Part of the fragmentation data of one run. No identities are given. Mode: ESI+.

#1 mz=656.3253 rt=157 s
<pre>
• 127.034   9
• 139.084   6
• 144.083   5
• 145.047   6
• 162.056   11
• 170.084   5
• 187.142   100
• 188.146   15
• 189.145   8
• 204.086   11
• 208.077   6
• 211.087   6
• 213.093   6
• 215.140   53
• 216.143   18
• 229.152   14
• 239.139   10
• 242.009   6
• 307.106   13
• 324.133   24
• 332.220   10
• 410.226   6
</pre>

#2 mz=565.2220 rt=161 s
<pre>
• 124.040   8
• 127.040   5
• 134.097   100
• 135.099   9
• 151.118   8
• 195.114   6
• 196.113   4
• 197.130   29
• 198.134   7
• 223.106   14
• 259.145   4
• 367.150   7
• 385.168   9
</pre>

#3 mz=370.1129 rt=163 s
<pre>
• 97.030   4
• 106.065   13
• 128.054   8
• 134.059   5
• 146.061   4
• 147.091   5
• 160.044   6
• 162.054   100
• 163.058   11
• 186.053   8
• 189.077   5
• 190.051   6
• 204.064   9
</pre>

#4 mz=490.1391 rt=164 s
<pre>
• 105.068   11
• 130.091   6
• 133.064   25
• 143.049   5
• 144.063   10
• 146.027   6
• 153.066   9
• 156.107   6
• 158.094   7
• 161.059   100
• 181.112   6
• 190.069   6
• 193.084   34
• 194.078   6
• 203.059   7
• 223.070   6
• 235.142   6
• 251.105   6
• 259.143   6
• 275.172   7
• 370.091   6
• 486.269   8
</pre>

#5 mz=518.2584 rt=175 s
<pre>
• 116.072   7
• 126.056   6
• 127.039   5
• 130.083   6
• 144.079   6
• 146.062   11
• 162.056   8
• 167.118   8
• 181.097   35
• 182.097   10
• 184.079   6
• 189.086   5
• 192.070   6
• 195.111   10
• 209.091   39
• 210.094   5
• 213.124   100
• 214.122   9
• 253.120   5
• 302.128   5
• 310.176   11
• 437.141   5
</pre>

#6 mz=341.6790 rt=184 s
<pre>
• 108.043   16
• 110.072   100
• 116.066   6
• 121.076   6
• 122.065   6
• 129.099   13
• 130.077   7
• 136.074   6
• 138.055   9
• 147.044   8
• 166.052   8
• 177.049   7
• 181.050   7
• 207.093   8
• 221.105   13
• 225.091   6
• 235.083   6
• 249.105   12
• 267.114   6
• 278.123   7
• 296.137   6
• 324.125   7
</pre>

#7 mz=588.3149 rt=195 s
<pre>
• 110.071   15
• 124.041   8
• 125.102   10
• 126.056   12
• 166.063   62
• 174.055   8
• 194.076   10
• 195.113   28
• 213.121   83
• 230.072   7
• 231.117   8
• 251.145   15
• 257.083   7
• 259.098   9
• 261.134   17
• 268.081   11
• 277.126   14
• 279.142   40
• 310.176   100
• 311.183   22
• 376.205   8
• 377.194   9
</pre>

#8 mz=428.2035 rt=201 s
<pre>
• 86.097   9
• 104.108   17
• 124.998   8
• 184.072   100
• 185.075   8
• 215.136   22
• 245.134   5
</pre>

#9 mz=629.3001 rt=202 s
<pre>
• 101.072   7
• 117.073   5
• 127.040   6
• 129.066   6
• 172.079   6
• 185.058   5
• 185.127   5
• 198.124   7
• 209.088   5
• 209.128   5
• 213.122   100
• 214.123   15
• 226.117   5
• 230.122   5
• 240.115   6
• 310.176   8
• 331.146   6
• 347.124   6
• 383.179   6
• 415.228   10
• 427.220   5
• 627.396   7
</pre>

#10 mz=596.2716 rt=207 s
<pre>
• 110.075   18
• 156.076   78
• 162.056   15
• 177.054   100
• 183.148   9
• 213.116   12
• 221.090   9
• 265.157   22
• 268.089   13
• 337.075   9
• 367.087   14
• 379.071   13
• 380.083   9
• 385.100   12
• 409.085   25
• 421.090   12
• 427.115   17
• 451.096   9
• 457.109   10
• 475.101   9
• 493.284   13
• 523.138   12
</pre>

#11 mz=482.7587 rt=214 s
<pre>
• 136.077   5
• 149.062   5
• 156.078   5
• 163.044   6
• 175.118   7
• 176.090   5
• 177.051   6
• 181.090   5
• 185.086   6
• 187.143   100
• 188.146   11
• 209.081   15
• 213.085   4
• 215.137   30
• 216.142   8
• 239.139   8
• 308.198   6
• 322.211   6
• 375.690   4
• 396.197   5
• 425.213   17
</pre>

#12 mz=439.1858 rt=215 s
<pre>
• 104.107   19
• 110.074   11
• 125.001   11
• 132.067   21
• 136.076   11
• 145.024   15
• 147.046   12
• 184.073   100
• 201.054   67
• 202.057   16
• 202.086   11
• 204.098   10
• 213.122   11
• 220.144   19
• 256.061   17
• 263.069   14
• 282.086   14
• 291.064   22
• 292.063   11
• 296.102   18
• 323.090   86
• 324.098   18
</pre>

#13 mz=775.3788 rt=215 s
<pre>
• 147.111   8
• 151.039   9
• 162.052   9
• 177.053   10
• 186.123   73
• 187.129   15
• 207.064   20
• 214.086   15
• 214.117   100
• 215.120   10
• 215.135   13
• 243.131   9
• 268.084   11
• 299.210   13
• 327.203   26
• 339.104   11
• 350.086   9
• 420.209   11
• 454.234   19
• 456.249   25
• 519.278   9
• 775.377   16
</pre>

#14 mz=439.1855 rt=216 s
<pre>
• 86.095   9
• 91.055   11
• 104.105   9
• 107.050   15
• 110.071   8
• 119.047   40
• 136.074   10
• 147.044   99
• 149.057   11
• 177.058   14
• 184.072   43
• 201.054   36
• 204.103   13
• 206.117   100
• 207.118   10
• 223.145   13
• 277.195   12
• 282.088   11
• 291.068   13
• 294.213   26
• 297.102   11
• 323.093   49
</pre>

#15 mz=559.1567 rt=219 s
<pre>
• 109.027   4
• 162.055   100
• 163.059   14
• 190.050   33
• 191.054   7
• 208.061   18
• 269.149   4
</pre>

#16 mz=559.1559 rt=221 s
<pre>
• 90.093   5
• 102.056   6
• 116.068   6
• 126.054   5
• 162.054   100
• 163.056   13
• 174.054   6
• 177.049   13
• 184.074   6
• 187.147   6
• 190.045   32
• 196.140   5
• 208.058   22
• 216.097   5
• 221.131   5
• 229.155   7
• 248.098   5
• 251.138   7
• 269.143   6
• 377.280   8
• 412.237   6
• 431.235   5
</pre>

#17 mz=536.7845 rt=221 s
<pre>
• 116.070   20
• 120.081   9
• 132.064   10
• 225.161   6
• 245.148   94
• 246.149   17
• 253.153   10
• 263.137   100
• 264.141   25
• 273.143   72
• 274.145   8
• 420.209   16
• 421.215   6
</pre>

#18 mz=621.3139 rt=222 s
<pre>
• 145.029   12
• 177.054   34
• 187.144   7
• 251.138   7
• 263.138   28
• 267.167   12
• 293.147   12
• 295.166   13
• 323.161   8
• 331.182   10
• 332.185   8
• 351.954   8
• 393.973   23
• 394.958   8
• 413.974   16
• 415.974   14
• 455.982   14
• 475.990   17
• 477.991   30
• 540.006   100
• 541.009   17
• 558.016   27
</pre>

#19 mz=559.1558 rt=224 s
<pre>
• 162.054   100
• 163.059   8
• 190.050   36
• 191.054   5
• 208.061   13
</pre>

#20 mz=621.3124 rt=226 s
<pre>
• 120.079   7
• 177.057   14
• 222.100   6
• 263.138   30
• 264.139   8
• 265.153   6
• 279.131   6
• 289.940   7
• 295.163   7
• 323.155   9
• 331.961   7
• 353.950   6
• 371.967   7
• 393.971   16
• 415.971   21
• 455.982   24
• 475.992   17
• 477.988   37
• 478.980   7
• 540.007   100
• 541.005   15
• 558.020   32
</pre>

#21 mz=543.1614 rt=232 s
<pre>
• 146.060   100
• 147.041   9
• 147.063   12
• 162.053   17
• 174.057   14
• 192.066   13
</pre>

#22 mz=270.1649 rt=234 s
<pre>
• 84.077   7
• 91.054   22
• 112.112   39
• 113.111   7
• 119.048   29
• 120.048   7
• 129.136   10
• 132.056   6
• 133.098   6
• 135.042   9
• 147.043   100
• 148.049   15
• 150.067   21
• 151.052   6
• 155.118   26
• 163.075   24
• 165.091   6
• 191.071   82
• 192.071   10
• 204.096   6
• 211.092   5
• 248.130   9
</pre>

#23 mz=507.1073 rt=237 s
<pre>
• 116.071   7
• 120.082   6
• 147.042   4
• 167.073   4
• 174.059   6
• 177.052   13
• 182.076   4
• 204.097   4
• 207.073   8
• 213.123   4
• 215.140   9
• 228.048   100
• 229.049   22
• 230.050   6
• 255.115   5
• 256.042   34
• 257.043   7
• 263.134   5
• 313.217   4
• 331.075   8
• 359.201   5
• 416.271   9
</pre>

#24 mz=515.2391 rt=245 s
<pre>
• 117.035   5
• 137.061   6
• 145.028   20
• 147.039   5
• 147.111   4
• 162.054   14
• 177.054   100
• 178.053   7
• 205.092   6
• 208.064   4
• 232.096   4
• 248.126   5
• 271.058   16
• 304.149   6
• 321.180   12
• 339.197   4
</pre>

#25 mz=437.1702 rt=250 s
<pre>
• 147.046   18
• 187.115   5
• 204.102   16
• 205.099   6
• 213.131   5
• 229.182   4
• 263.064   5
• 281.191   5
• 306.053   8
• 316.061   5
• 346.074   6
• 348.091   11
• 349.009   4
• 349.065   22
• 350.076   6
• 366.098   16
• 367.088   5
• 378.096   100
• 379.100   24
• 419.161   5
• 420.144   18
• 421.146   6
</pre>

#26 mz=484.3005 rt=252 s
<pre>
• 98.985   7
• 110.072   33
• 112.071   6
• 112.085   7
• 137.060   14
• 145.028   24
• 146.034   7
• 147.037   6
• 147.081   6
• 156.077   25
• 173.129   17
• 177.054   100
• 265.157   10
• 293.212   5
• 420.280   18
• 421.285   6
• 438.289   29
• 439.309   10
• 440.276   6
• 466.291   17
• 482.291   6
• 484.302   66
</pre>

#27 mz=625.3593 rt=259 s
<pre>
• 477.991   6
• 540.009   16
• 541.002   4
• 558.020   4
• 622.029   100
• 623.033   34
</pre>

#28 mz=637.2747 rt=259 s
<pre>
• 86.076   8
• 116.068   15
• 127.036   7
• 145.026   17
• 147.043   12
• 151.071   6
• 177.054   100
• 179.067   8
• 207.063   7
• 208.068   8
• 213.125   13
• 215.139   8
• 225.147   8
• 235.100   6
• 249.163   6
• 263.139   9
• 265.166   8
• 280.108   7
• 295.159   7
• 341.185   8
• 462.264   8
• 518.275   7
</pre>

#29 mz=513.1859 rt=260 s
<pre>
• 126.022   8
• 144.080   4
• 145.028   21
• 149.059   4
• 159.111   4
• 177.053   100
• 178.057   16
• 199.148   5
• 208.063   5
• 209.132   6
• 337.252   9
• 462.265   14
</pre>

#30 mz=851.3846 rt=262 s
<pre>
• 145.029   5
• 147.043   7
• 177.053   100
• 178.057   6
• 207.067   7
• 235.142   29
• 236.146   8
• 265.116   4
• 265.153   69
• 266.155   9
• 291.129   10
• 411.187   25
• 412.194   12
• 441.201   36
• 442.208   10
• 463.184   7
</pre>

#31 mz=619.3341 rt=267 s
<pre>
• 116.071   17
• 145.026   8
• 177.058   11
• 247.936   8
• 250.076   9
• 250.105   66
• 251.113   9
• 263.141   9
• 291.937   9
• 363.191   28
• 391.186   8
• 393.965   13
• 394.985   10
• 413.982   10
• 415.973   17
• 455.988   25
• 457.981   10
• 475.999   14
• 477.992   35
• 540.002   100
• 541.010   12
• 558.011   22
</pre>

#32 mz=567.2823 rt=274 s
<pre>
• 107.081   6
• 116.068   10
• 161.130   7
• 162.053   9
• 164.053   7
• 177.056   20
• 177.126   9
• 186.104   6
• 190.055   10
• 192.066   10
• 197.107   42
• 198.113   6
• 200.104   12
• 208.061   8
• 236.144   6
• 259.105   23
• 260.108   7
• 261.121   100
• 262.130   11
• 310.188   17
• 338.189   12
• 565.367   7
</pre>

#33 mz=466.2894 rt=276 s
<pre>
• 130.047   11
• 137.061   9
• 147.114   12
• 156.079   28
• 157.135   28
• 177.056   12
• 177.126   12
• 185.125   12
• 213.116   11
• 227.138   11
• 228.185   8
• 245.133   10
• 253.188   8
• 292.198   9
• 293.185   17
• 339.264   11
• 365.275   8
• 420.290   21
• 421.289   15
• 463.282   10
• 464.273   11
• 466.290   100
</pre>

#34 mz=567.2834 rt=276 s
<pre>
• 120.082   7
• 121.102   7
• 130.048   9
• 177.050   11
• 177.132   8
• 178.132   10
• 187.152   7
• 197.105   9
• 198.086   10
• 200.106   9
• 201.135   8
• 229.122   7
• 232.059   8
• 233.135   7
• 244.100   7
• 261.122   100
• 262.129   13
• 279.105   7
• 312.175   8
• 313.181   12
• 338.188   7
• 565.353   10
</pre>

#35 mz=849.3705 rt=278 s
<pre>
• 147.042   32
• 169.097   7
• 177.055   100
• 178.055   10
• 218.122   8
• 235.138   6
• 245.183   9
• 282.178   9
• 323.088   35
• 324.089   7
• 326.231   10
• 411.192   16
• 412.184   6
• 413.280   37
• 422.166   6
• 437.164   9
• 439.185   73
• 440.184   23
• 585.219   37
• 587.243   8
• 615.232   32
• 616.235   13
</pre>

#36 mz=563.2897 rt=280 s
<pre>
• 116.069   24
• 145.032   7
• 146.061   7
• 155.065   8
• 159.030   7
• 177.055   100
• 181.130   12
• 183.056   8
• 217.124   9
• 225.160   37
• 253.152   20
• 254.159   8
• 263.099   7
• 263.135   21
• 273.118   9
• 273.161   14
• 301.160   8
• 307.179   7
• 311.172   11
• 388.299   9
• 400.212   7
• 466.189   15
</pre>

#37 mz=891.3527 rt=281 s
<pre>
• 175.069   11
• 177.056   74
• 181.048   33
• 190.045   23
• 207.065   22
• 213.119   14
• 235.088   20
• 291.132   100
• 292.138   17
• 334.077   11
• 381.125   12
• 382.144   12
• 387.135   15
• 413.118   12
• 415.138   35
• 439.187   17
• 563.194   11
• 565.214   17
• 609.194   15
• 697.322   11
• 873.349   12
• 874.341   12
</pre>

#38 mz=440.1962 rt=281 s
<pre>
• 117.034   5
• 145.029   26
• 147.045   5
• 177.055   100
• 178.059   11
• 265.152   6
• 319.191   9
• 422.155   5
</pre>

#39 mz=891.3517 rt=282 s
<pre>
• 159.088   10
• 167.070   18
• 177.053   100
• 178.054   13
• 181.044   16
• 192.059   13
• 207.064   27
• 208.056   12
• 291.133   75
• 305.089   10
• 369.129   10
• 381.129   13
• 387.144   19
• 413.122   22
• 415.136   23
• 425.124   12
• 433.149   11
• 439.180   21
• 563.182   14
• 579.188   14
• 667.289   11
• 697.283   11
</pre>

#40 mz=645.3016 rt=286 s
<pre>
• 145.031   28
• 147.041   43
• 167.069   26
• 177.055   100
• 181.047   41
• 191.068   32
• 204.101   26
• 234.113   67
• 235.113   13
• 248.130   19
• 263.138   17
• 275.175   13
• 292.200   12
• 305.186   28
• 322.213   27
• 468.250   54
• 469.256   14
• 480.252   26
• 481.246   15
• 498.259   87
• 499.258   26
• 571.322   17
</pre>

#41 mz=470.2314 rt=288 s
<pre>
• 84.080   11
• 111.063   11
• 128.073   11
• 156.074   12
• 162.018   30
• 170.097   12
• 181.136   11
• 204.176   14
• 226.161   15
• 234.129   26
• 236.147   100
• 254.158   11
• 264.184   10
• 267.205   11
• 283.114   19
• 297.157   18
• 299.178   40
• 307.201   13
• 339.176   62
• 340.173   12
• 341.192   31
• 342.204   13
</pre>

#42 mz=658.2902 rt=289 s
<pre>
• 126.022   15
• 151.075   100
• 152.081   15
• 175.075   31
• 177.054   44
• 191.103   60
• 192.102   14
• 205.123   32
• 207.174   14
• 217.094   12
• 217.152   11
• 219.140   11
• 219.172   14
• 250.113   11
• 290.168   9
• 328.114   10
• 332.191   27
• 339.223   10
• 344.185   11
• 482.262   26
• 483.265   14
• 544.306   12
</pre>

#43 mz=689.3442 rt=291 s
<pre>
• 116.070   12
• 119.087   9
• 126.021   51
• 146.058   41
• 158.104   9
• 161.132   12
• 163.075   10
• 174.055   35
• 177.052   12
• 184.071   18
• 192.063   100
• 193.069   7
• 241.161   9
• 263.140   11
• 319.242   7
• 337.254   22
• 338.240   8
• 355.265   13
• 410.225   7
• 462.263   14
• 464.270   7
• 687.353   8
</pre>

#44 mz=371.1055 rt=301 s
<pre>
• 128.070   4
• 143.076   5
• 166.061   7
• 175.145   4
• 180.085   4
• 182.060   14
• 193.049   4
• 194.057   6
• 196.071   5
• 199.127   4
• 200.046   4
• 216.195   7
• 227.115   4
• 228.048   100
• 229.050   17
• 229.111   4
• 230.044   9
• 265.130   5
• 295.243   4
• 308.092   6
</pre>

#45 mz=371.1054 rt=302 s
<pre>
• 96.057   4
• 131.082   4
• 134.016   4
• 142.069   5
• 160.120   4
• 166.070   4
• 175.111   4
• 176.111   4
• 182.056   15
• 194.058   16
• 200.203   7
• 213.022   4
• 228.045   100
• 229.048   19
</pre>

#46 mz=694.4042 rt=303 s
<pre>
• 118.073   5
• 120.082   4
• 152.113   4
• 177.053   8
• 185.096   6
• 204.089   7
• 207.061   8
• 208.064   5
• 215.136   100
• 299.136   5
• 302.166   32
• 303.173   13
• 401.348   5
• 402.240   8
• 481.296   6
• 502.298   6
• 514.319   6
• 520.272   11
• 531.170   5
• 542.298   5
• 559.347   6
• 691.414   5
</pre>

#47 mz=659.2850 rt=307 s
<pre>
• 141.018   5
• 145.022   5
• 147.034   5
• 147.058   4
• 165.089   34
• 166.095   8
• 177.053   100
• 178.058   11
• 207.065   8
• 264.049   4
• 265.159   6
• 291.134   4
• 320.258   5
• 325.109   5
• 355.128   6
• 439.189   6
• 463.248   4
• 481.289   8
• 483.301   12
• 657.317   4
• 657.409   7
• 659.276   5
</pre>

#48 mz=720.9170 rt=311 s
<pre>
• 85.030   6
• 116.074   6
• 120.084   23
• 125.064   6
• 147.076   6
• 207.062   11
• 215.137   100
• 216.138   7
• 226.128   6
• 227.173   7
• 283.202   6
• 316.188   19
• 317.191   7
• 331.093   6
• 372.189   6
• 544.258   15
• 546.223   6
• 567.395   6
• 632.304   6
• 702.356   6
• 719.283   6
• 719.381   7
</pre>

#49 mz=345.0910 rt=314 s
<pre>
• 95.084   5
• 105.071   4
• 138.983   4
• 156.974   5
• 165.087   9
• 166.065   5
• 182.057   11
• 183.065   7
• 194.057   11
• 225.086   4
• 228.047   100
• 229.049   12
• 230.044   8
• 273.191   4
</pre>

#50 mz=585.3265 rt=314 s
<pre>
• 116.071   9
• 133.068   7
• 177.056   14
• 187.095   7
• 188.118   7
• 208.079   7
• 216.101   100
• 229.152   7
• 244.137   9
• 265.755   7
• 269.193   7
• 284.164   8
• 297.184   8
• 318.082   7
• 329.186   54
• 330.194   14
• 357.183   19
• 358.179   11
• 363.105   7
• 390.206   7
• 397.290   8
• 441.276   8
</pre>

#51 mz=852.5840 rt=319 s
<pre>
• 229.158   7
• 344.260   8
• 361.284   47
• 362.288   10
• 363.294   6
• 365.319   7
• 379.295   100
• 380.301   25
• 381.296   5
</pre>

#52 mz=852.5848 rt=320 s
<pre>
• 361.283   43
• 362.285   7
• 365.311   9
• 379.294   100
• 380.298   19
</pre>

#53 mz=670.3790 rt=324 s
<pre>
• 123.046   5
• 141.017   6
• 305.251   4
• 333.239   22
• 334.249   4
• 435.275   9
• 494.348   100
• 495.307   5
• 495.352   33
• 496.357   7
• 670.379   25
</pre>

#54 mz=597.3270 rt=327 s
<pre>
• 116.073   12
• 165.089   11
• 177.055   8
• 182.100   7
• 184.077   8
• 197.076   10
• 210.091   67
• 211.093   6
• 228.098   11
• 230.119   7
• 238.086   100
• 239.087   14
• 256.094   23
• 257.093   7
• 295.172   6
• 323.175   51
• 324.176   8
• 345.252   5
• 351.170   13
• 369.178   9
• 436.263   5
• 595.354   7
</pre>

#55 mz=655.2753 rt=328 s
<pre>
• 117.069   4
• 120.010   4
• 130.065   5
• 139.114   4
• 156.077   4
• 165.091   4
• 177.054   6
• 199.149   5
• 207.072   6
• 227.184   4
• 231.134   4
• 304.077   4
• 341.146   4
• 390.287   4
• 409.330   6
• 477.150   5
• 481.306   6
• 531.200   4
• 597.271   6
• 653.302   8
• 653.391   6
• 655.276   100
</pre>

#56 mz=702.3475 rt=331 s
<pre>
• 116.072   6
• 132.083   6
• 137.094   11
• 143.074   7
• 147.114   7
• 149.096   6
• 155.087   5
• 161.128   6
• 165.091   100
• 166.093   9
• 177.054   6
• 181.046   5
• 189.158   5
• 202.062   7
• 208.075   6
• 223.065   7
• 233.141   6
• 236.094   6
• 314.261   6
• 366.327   5
• 374.232   34
• 375.232   10
</pre>

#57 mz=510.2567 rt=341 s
<pre>
• 104.108   7
• 109.100   8
• 116.068   6
• 138.050   10
• 163.076   6
• 183.114   7
• 251.139   24
• 254.115   12
• 260.152   7
• 271.160   6
• 281.129   6
• 282.110   8
• 300.117   45
• 301.126   6
• 365.228   7
• 367.197   27
• 368.192   17
• 379.161   6
• 413.204   70
• 414.208   6
• 482.251   11
• 510.262   100
</pre>

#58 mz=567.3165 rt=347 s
<pre>
• 86.096   6
• 116.071   6
• 141.018   5
• 151.074   24
• 152.079   4
• 177.088   4
• 198.089   63
• 199.094   11
• 226.085   100
• 227.089   18
• 229.151   5
• 339.171   13
</pre>

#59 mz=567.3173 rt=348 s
<pre>
• 116.072   7
• 151.075   16
• 175.072   5
• 191.107   8
• 198.092   51
• 199.094   9
• 226.086   100
• 227.089   12
</pre>

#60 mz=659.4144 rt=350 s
<pre>
• 126.021   10
• 151.150   5
• 157.068   5
• 166.096   6
• 174.058   5
• 174.125   4
• 185.138   9
• 211.107   5
• 214.005   4
• 260.139   5
• 271.165   5
• 295.129   7
• 303.135   5
• 397.312   5
• 411.358   5
• 462.330   5
• 463.306   5
• 481.324   10
• 485.353   7
• 513.769   5
• 657.353   5
• 659.415   100
</pre>

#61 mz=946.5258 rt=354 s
<pre>
• 116.072   21
• 229.149   51
• 263.136   100
• 287.170   16
• 315.167   29
• 412.223   26
• 428.255   38
• 456.242   20
• 462.237   38
• 463.240   26
• 525.306   60
• 526.303   18
• 541.341   17
• 542.335   17
• 569.329   25
• 577.300   63
• 578.311   17
• 603.318   34
• 716.407   40
• 717.400   28
• 718.388   23
• 831.459   32
</pre>

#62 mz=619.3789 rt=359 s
<pre>
• 147.122   12
• 151.076   17
• 159.118   10
• 175.076   15
• 205.137   9
• 283.026   10
• 291.938   12
• 331.952   13
• 351.958   17
• 391.976   11
• 393.974   23
• 409.311   10
• 413.975   32
• 415.966   22
• 441.339   9
• 445.326   16
• 455.987   22
• 475.996   22
• 477.987   44
• 540.008   100
• 541.008   13
• 558.015   38
</pre>

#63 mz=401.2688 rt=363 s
<pre>
• 93.071   14
• 95.084   22
• 105.030   7
• 109.102   9
• 116.971   11
• 120.081   14
• 122.107   8
• 123.076   6
• 135.080   8
• 137.094   7
• 147.120   15
• 149.092   8
• 151.075   100
• 152.074   8
• 159.117   7
• 160.056   8
• 177.089   21
• 178.096   9
• 191.107   25
• 201.170   7
• 205.114   8
• 281.135   7
</pre>

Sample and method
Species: Mus musculus
MS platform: maXis
Preparation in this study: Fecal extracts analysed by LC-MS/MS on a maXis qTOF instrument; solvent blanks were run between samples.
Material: feces
Treatment: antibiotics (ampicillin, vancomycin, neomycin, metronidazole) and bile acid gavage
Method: maXis qTOF, LC-MS/MS
Study: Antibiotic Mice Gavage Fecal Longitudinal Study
